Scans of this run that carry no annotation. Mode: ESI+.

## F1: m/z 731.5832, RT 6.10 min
m/z,I(rel) [%]
95.088,10
112.119,7
119.085,17
129.104,9
136.079,5
184.072,94
185.075,10
186.077,6
223.096,6
307.295,5
321.244,5
326.997,5
337.276,34
338.275,6
339.287,100
340.289,25
341.292,6
358.152,5
392.293,17
393.288,18
394.245,5
415.208,13
417.208,5
418.212,6
437.193,29
438.204,11
529.115,8
583.305,7
588.544,8
589.558,12
591.527,6
591.572,11
655.641,7
671.390,5
729.423,6
729.480,6

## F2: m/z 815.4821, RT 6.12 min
m/z,I(rel) [%]
168.064,5
184.073,100
185.076,5
186.072,6
204.085,6
274.091,11
292.108,8
366.137,10
399.143,4
399.207,5
415.211,4
437.192,26
438.199,6
453.167,5
629.546,13
630.549,4
630.612,7
631.568,7
657.227,4
792.669,4
812.598,4
813.552,4
813.609,4
813.686,15

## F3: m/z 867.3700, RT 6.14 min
m/z,I(rel) [%]
453.166,100
454.170,21
455.168,10

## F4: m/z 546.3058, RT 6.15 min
m/z,I(rel) [%]
86.096,9
87.100,5
107.083,7
119.085,100
120.089,4
124.991,9
129.055,10
132.101,16
133.063,4
135.080,58
137.055,4
137.094,4
147.064,7
184.074,9
185.014,7
187.094,4
257.011,5
281.138,17
285.049,5
308.157,6
319.080,5
320.087,5
323.079,5
410.118,4
415.205,10
437.192,12
437.242,5
453.154,4
489.132,7
491.129,8
539.298,5

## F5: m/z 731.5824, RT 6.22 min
m/z,I(rel) [%]
119.085,7
163.147,8
184.073,100
265.246,6
294.316,7
308.292,5
337.274,12
338.272,5
339.287,56
340.291,8
393.294,4
416.213,7
437.183,5
587.543,4
591.565,4

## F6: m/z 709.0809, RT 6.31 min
m/z,I(rel) [%]
118.084,7
136.075,10
139.071,6
143.121,7
184.072,100
185.075,18
186.079,10
201.090,6
217.117,7
244.135,8
249.170,10
250.158,6
255.122,6
284.201,6
342.194,7
351.180,5
437.193,22
438.197,16
449.249,5
471.280,5
505.292,6
507.329,5
545.855,6
565.551,6
603.830,5
615.380,9
620.339,10
633.656,6
646.364,8
675.387,9
704.169,6
705.566,6
706.542,5
706.576,6
707.367,6
707.557,8

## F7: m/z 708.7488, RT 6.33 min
m/z,I(rel) [%]
86.105,5
120.079,4
120.964,5
132.101,5
184.073,100
185.075,7
200.135,5
215.131,7
249.155,5
250.167,6
294.180,4
295.155,5
335.177,5
342.197,4
370.201,4
381.209,5
382.263,6
391.159,5
421.219,6
437.194,30
438.198,11
457.144,4
564.536,5
586.137,5
592.338,4
600.295,4
604.230,5
666.383,4
703.721,5
705.581,9
706.531,8

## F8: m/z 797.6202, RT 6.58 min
m/z,I(rel) [%]
184.072,100
185.073,6
366.131,5
793.585,6
794.608,13
795.607,11
797.625,10

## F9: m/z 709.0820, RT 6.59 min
m/z,I(rel) [%]
87.058,5
125.014,5
165.005,5
183.997,6
184.072,100
184.124,4
185.076,26
293.123,5
350.235,5
355.174,6
382.269,6
437.196,7
495.340,4
544.987,5
639.017,4
668.590,6
679.589,9
703.721,6
704.431,5
705.592,7
706.534,11
706.595,17
707.542,7
707.577,7
709.080,25

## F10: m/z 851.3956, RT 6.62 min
m/z,I(rel) [%]
168.064,4
184.072,83
437.193,100
438.194,15
439.198,6
807.993,10
809.001,4

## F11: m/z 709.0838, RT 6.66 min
m/z,I(rel) [%]
86.098,5
87.055,5
125.000,7
184.073,100
185.079,11
186.088,10
200.137,4
201.153,5
243.136,5
245.140,6
249.152,4
268.231,4
295.155,4
327.213,4
382.270,5
412.736,4
437.195,10
467.353,7
483.332,5
518.326,5
597.404,4
603.330,4
619.992,4
673.935,5
703.765,7
705.548,5
705.588,8
706.549,14
706.588,11
706.893,6
707.551,6

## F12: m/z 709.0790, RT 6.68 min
m/z,I(rel) [%]
120.084,5
136.072,4
137.063,7
145.095,5
184.073,100
185.074,15
218.122,6
277.152,4
297.143,4
298.218,6
339.297,6
379.175,6
402.191,4
417.206,7
419.230,4
437.197,12
447.238,4
467.362,5
470.277,4
495.361,6
504.511,5
576.140,4
581.645,4
604.674,4
631.391,4
671.632,4
699.155,4
703.660,5
703.912,5
705.580,13
706.364,4
706.558,9
706.596,15
709.087,31

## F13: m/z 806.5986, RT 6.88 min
m/z,I(rel) [%]
95.081,5
184.074,100
185.072,8
185.094,5
264.270,5
337.272,11
361.272,9
387.284,6
415.314,5
446.339,9
605.556,12
619.564,4
627.531,5
747.495,5
749.501,5

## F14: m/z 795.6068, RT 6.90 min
m/z,I(rel) [%]
184.072,100
606.551,38
607.553,25
608.553,8
792.578,10
793.587,7
795.602,12

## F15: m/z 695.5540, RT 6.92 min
m/z,I(rel) [%]
82.028,6
102.089,6
184.076,48
184.166,15
185.075,6
185.171,7
186.076,5
202.109,5
203.114,10
205.098,5
296.329,14
302.194,9
307.180,6
309.131,8
309.252,6
311.138,6
312.286,69
313.291,26
313.355,13
324.230,6
326.128,6
327.218,6
337.271,7
338.305,11
358.119,5
359.176,6
407.178,20
408.193,7
414.302,5
524.811,6
531.806,5
544.815,6
555.438,14
578.972,7
595.460,9
695.555,100

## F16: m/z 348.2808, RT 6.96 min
m/z,I(rel) [%]
84.082,4
101.027,6
102.092,9
123.116,22
123.162,4
124.999,5
137.134,6
140.143,6
144.068,5
145.052,23
162.073,5
165.129,5
189.067,4
191.099,4
193.127,5
202.107,78
203.111,7
206.139,6
219.045,10
255.231,100
256.235,26
264.189,5
269.709,5
288.045,5
298.235,5
301.209,6
302.196,19
312.289,44
312.339,5
313.289,23
314.297,4
325.219,5
338.340,5
341.243,10

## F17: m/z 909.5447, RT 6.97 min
m/z,I(rel) [%]
125.096,8
129.102,7
135.077,7
159.096,7
184.072,47
237.126,10
261.153,8
266.100,7
283.017,100
283.083,7
300.297,7
341.294,11
341.328,8
384.123,10
407.230,8
409.203,8
449.283,8
463.338,7
588.353,9
627.526,23
627.574,9
628.534,18
629.545,51
629.602,9
630.547,18
631.570,8
637.550,7
649.525,8
699.903,8
748.805,8
777.592,8
817.468,8
906.536,7
907.494,9
907.540,7
909.540,34

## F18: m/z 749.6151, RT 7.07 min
m/z,I(rel) [%]
184.072,100
185.076,11
361.273,36
362.279,6
364.262,5
387.285,5
390.272,6
392.289,4
605.547,24
606.551,20
609.525,6
611.534,6
745.596,8
746.602,34
747.608,20

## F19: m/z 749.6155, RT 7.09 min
m/z,I(rel) [%]
184.073,100
185.076,14
361.273,33
362.275,6
387.288,5
389.303,5
390.276,8
392.297,7
605.549,28
606.554,14
607.553,7
609.528,5
611.533,5
745.592,7
746.600,39
747.606,22
749.620,5

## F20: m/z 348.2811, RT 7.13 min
m/z,I(rel) [%]
79.056,5
95.087,19
102.091,79
103.089,10
111.116,4
123.093,4
123.117,28
124.121,5
137.095,4
184.072,7
255.231,100
258.187,4
272.257,8
302.194,35
303.197,5
312.288,89
313.297,18

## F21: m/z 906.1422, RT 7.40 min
m/z,I(rel) [%]
155.013,6
184.074,20
184.125,7
203.183,5
226.190,8
261.090,5
283.021,17
338.200,8
358.175,5
361.277,9
452.241,5
453.773,6
508.357,6
509.252,5
539.604,5
569.208,6
625.521,9
627.537,100
628.540,48
629.539,31
630.545,6
631.554,13
632.595,5
647.499,5
648.886,5
735.922,7
742.566,8
747.450,6
764.982,7
805.601,5
818.598,7
902.675,6
903.197,5
903.515,5
903.694,9
906.151,12

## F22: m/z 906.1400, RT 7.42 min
m/z,I(rel) [%]
124.997,4
167.067,5
184.073,24
187.144,4
299.164,5
341.304,11
412.130,5
508.361,4
522.245,5
579.256,4
625.593,6
627.530,100
627.646,4
628.534,48
629.545,25
630.562,7
632.571,4
787.417,4
841.228,6
903.702,8

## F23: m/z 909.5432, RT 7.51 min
m/z,I(rel) [%]
120.081,13
155.008,9
157.103,9
159.088,7
175.164,11
180.035,7
184.072,89
215.141,8
282.072,7
283.019,100
284.019,20
341.310,10
376.170,8
387.204,7
419.267,7
441.211,10
518.904,8
585.549,7
627.533,16
628.361,7
628.536,36
629.553,14
630.553,19
631.564,10
637.564,7
649.517,47
651.537,9
766.105,8
776.482,8
783.080,8
868.534,8
907.148,7
907.518,11
907.704,8
907.838,9
909.546,65

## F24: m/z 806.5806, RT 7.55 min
m/z,I(rel) [%]
146.980,6
184.073,100
185.078,4
337.273,4
361.273,9
362.276,5
603.533,6
623.495,11
625.526,6
747.485,10
749.505,4
804.575,4
804.672,4
806.573,11

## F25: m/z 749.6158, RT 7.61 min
m/z,I(rel) [%]
184.073,100
185.075,12
361.273,31
387.288,7
390.278,6
392.289,6
605.550,18
606.550,12
609.522,5
611.539,7
745.595,9
746.601,38
747.609,23

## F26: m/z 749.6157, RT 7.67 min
m/z,I(rel) [%]
184.073,100
185.077,8
361.273,32
362.275,5
364.256,5
387.288,7
390.274,9
392.292,4
605.547,15
606.552,8
609.518,6
611.541,9
745.590,8
746.603,40
747.606,22
749.617,5

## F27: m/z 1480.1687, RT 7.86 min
m/z,I(rel) [%]
184.076,13
361.278,6
603.518,6
703.580,8
718.562,9
720.566,7
721.595,13
722.588,8
725.555,7
726.539,8
731.589,11
732.613,8
734.570,11
735.589,8
744.593,23
745.603,10
746.568,13
747.611,16
750.517,10
752.556,11
752.599,8
753.570,7
754.547,7
758.566,100
759.569,27
760.583,54
761.578,11
762.606,7
775.619,6
784.582,10
830.773,7
1476.151,10
1477.096,8
1477.151,9
1478.144,40
1480.175,59

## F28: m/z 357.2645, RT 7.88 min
m/z,I(rel) [%]
102.093,10
120.059,52
120.082,5
121.057,5
121.101,11
123.118,13
124.123,5
128.104,5
133.098,4
137.102,4
146.071,4
148.064,9
151.148,4
160.121,5
175.149,4
184.066,4
193.129,4
209.079,4
214.186,7
233.116,8
241.145,4
255.229,34
255.264,4
256.043,5
256.235,6
260.126,5
264.267,5
275.114,4
312.289,100
313.291,23
321.190,6
321.280,10
322.158,9
338.304,6
355.285,7

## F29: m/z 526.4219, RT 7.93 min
m/z,I(rel) [%]
84.079,6
102.091,5
106.046,5
107.084,4
115.038,13
123.115,16
133.086,14
184.070,5
224.100,4
255.230,47
256.232,9
312.289,100
313.294,8
389.296,4

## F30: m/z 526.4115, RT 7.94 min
m/z,I(rel) [%]
84.084,5
102.091,21
123.118,15
255.230,46
256.236,8
312.289,100
313.289,19
338.306,8
526.409,6

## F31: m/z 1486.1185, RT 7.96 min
m/z,I(rel) [%]
184.074,6
720.577,4
734.567,19
735.564,8
744.581,10
758.569,27
759.571,17
760.580,100
761.585,33
762.598,16
766.563,5
768.581,4
782.584,5
784.589,18
785.583,9
786.597,21
787.597,7
788.605,5

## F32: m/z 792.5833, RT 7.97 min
m/z,I(rel) [%]
184.073,100
185.075,10
605.548,39
606.553,16
607.555,5
788.616,4
792.586,4

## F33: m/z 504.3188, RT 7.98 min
m/z,I(rel) [%]
95.087,8
109.101,4
119.090,6
124.996,5
149.132,6
178.173,5
183.039,5
243.069,5
263.047,19
319.113,25
320.113,5
321.208,5
361.270,9
363.293,4
375.170,100
376.185,24
377.167,7
393.193,6
431.233,26
487.288,10

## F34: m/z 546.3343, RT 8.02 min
m/z,I(rel) [%]
263.046,10
319.108,48
320.113,7
375.170,100
376.175,26
377.176,4
431.234,24
432.237,5

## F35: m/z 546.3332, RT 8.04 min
m/z,I(rel) [%]
263.046,5
319.109,34
320.112,4
375.171,100
376.170,12
431.232,24
432.233,8
487.296,6

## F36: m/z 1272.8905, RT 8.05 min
m/z,I(rel) [%]
184.072,37
605.549,9
721.591,4
744.587,8
782.574,19
783.560,9
784.581,68
785.584,44
786.601,100
787.601,42
788.611,41
789.624,16

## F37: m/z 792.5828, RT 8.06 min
m/z,I(rel) [%]
184.073,100
185.077,6
605.549,32
606.549,16
792.589,4

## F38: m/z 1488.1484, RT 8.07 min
m/z,I(rel) [%]
184.073,8
366.148,5
700.524,7
718.575,5
719.582,4
720.602,6
731.590,4
734.566,28
735.567,12
744.588,20
750.541,5
758.572,30
759.572,16
760.585,100
761.584,63
762.593,25
763.593,9
767.577,6
770.606,9
784.580,19
785.583,14
786.600,16
787.608,15
788.612,11
789.624,6
1488.165,10

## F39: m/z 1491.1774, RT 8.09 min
m/z,I(rel) [%]
184.073,26
365.274,9
606.554,12
718.575,17
720.605,10
726.550,15
734.573,18
735.578,17
736.573,10
744.590,85
745.598,24
746.590,37
747.606,9
752.558,11
758.563,23
759.569,12
760.586,100
761.589,94
762.593,21
763.609,18
766.569,29
767.585,14
768.563,14
770.605,35
771.604,18
772.604,18
784.579,22
785.583,15
786.595,30
787.604,22
788.607,48
789.642,10
794.620,8
1488.167,22
1489.167,27
1491.178,37

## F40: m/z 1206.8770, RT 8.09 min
m/z,I(rel) [%]
175.166,6
184.072,60
339.284,8
362.213,4
366.141,9
439.303,5
484.461,5
605.539,5
717.588,7
718.579,46
719.572,30
720.587,100
721.591,39
722.597,16
723.590,27
724.528,6
724.602,8
725.535,5
740.552,8
744.585,5
757.556,5
760.587,10
762.596,11
766.561,6
767.586,5
770.604,13
771.633,5
772.609,7
782.557,15
783.577,9
784.583,6
806.578,7
820.629,5
869.009,4
1062.823,5

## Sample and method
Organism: Homo sapiens
Instrument: maXis
Preparation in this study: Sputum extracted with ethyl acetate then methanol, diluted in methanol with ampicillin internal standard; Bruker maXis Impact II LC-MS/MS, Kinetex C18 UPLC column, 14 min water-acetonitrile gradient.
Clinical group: cystic fibrosis
Method: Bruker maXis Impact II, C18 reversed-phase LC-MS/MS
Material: sputum
Extract: ethyl acetate and methanol
Study: Longitudinal CF Sputum Samples
